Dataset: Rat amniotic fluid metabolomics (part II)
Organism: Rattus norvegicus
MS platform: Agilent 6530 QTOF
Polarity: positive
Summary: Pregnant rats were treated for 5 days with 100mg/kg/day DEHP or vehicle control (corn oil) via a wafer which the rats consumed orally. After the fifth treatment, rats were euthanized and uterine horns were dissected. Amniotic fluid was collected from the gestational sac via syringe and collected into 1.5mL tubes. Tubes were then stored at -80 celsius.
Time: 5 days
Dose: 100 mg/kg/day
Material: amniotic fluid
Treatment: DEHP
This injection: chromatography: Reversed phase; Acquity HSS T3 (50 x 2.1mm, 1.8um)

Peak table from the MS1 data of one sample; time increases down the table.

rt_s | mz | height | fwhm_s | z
1480 | 887.516 | 1.9e3 | 28 | -
1480 | 762.527 | 7.8e3 | 4 | 2
1480 | 782.544 | 5.6e3 | 3 | -
1480 | 577.284 | 3.3e3 | 15 | -
1480 | 416.268 | 2.5e3 | 12 | 2
1480 | 822.024 | 1.9e3 | 7 | 2
1481 | 787.540 | 6.5e3 | 5 | 2
1481 | 591.263 | 5.7e3 | 6 | 1
1481 | 755.049 | 4.2e3 | 5 | 1
1481 | 826.506 | 4.0e3 | 5 | -
1481 | 819.027 | 2.7e3 | 4 | -
1481 | 791.545 | 2.5e3 | 3 | -
1481 | 876.505 | 2.4e3 | 7 | 1
1481 | 408.258 | 2.1e3 | 5 | -
1481 | 809.016 | 1.9e3 | 5 | 1
1481 | 395.749 | 1.2e4 | 6 | 2
1481 | 836.500 | 7.7e3 | 6 | 1
1481 | 451.740 | 5.8e3 | 5 | 2
1481 | 396.748 | 5.8e3 | 7 | 2
1481 | 438.741 | 4.3e3 | 5 | 2
1481 | 354.194 | 4.0e3 | 6 | 1
1481 | 764.542 | 3.3e3 | 6 | -
1481 | 886.512 | 3.2e3 | 10 | -
1481 | 388.761 | 2.6e3 | 5 | -
1481 | 821.532 | 2.5e3 | 4 | -
1481 | 446.726 | 2.3e3 | 6 | 2
1482 | 816.523 | 7.1e3 | 3 | 1
1482 | 910.494 | 2.1e3 | 8 | 1
1483 | 615.140 | 2.4e3 | 4 | -
1483 | 807.061 | 1.9e3 | 4 | -
1483 | 782.056 | 4.1e3 | 8 | -
1484 | 127.965 | 7.2e3 | 6 | -
1484 | 883.757 | 2.2e3 | 6 | -
1484 | 881.757 | 9.7e3 | 5 | -
1484 | 671.574 | 9.1e3 | 5 | -
1484 | 815.554 | 6.7e3 | 4 | -
1484 | 185.108 | 4.4e3 | 3 | -
1484 | 64.016 | 2.9e3 | 6 | -
1484 | 858.560 | 2.4e3 | 8 | -
1484 | 817.539 | 2.3e3 | 5 | -
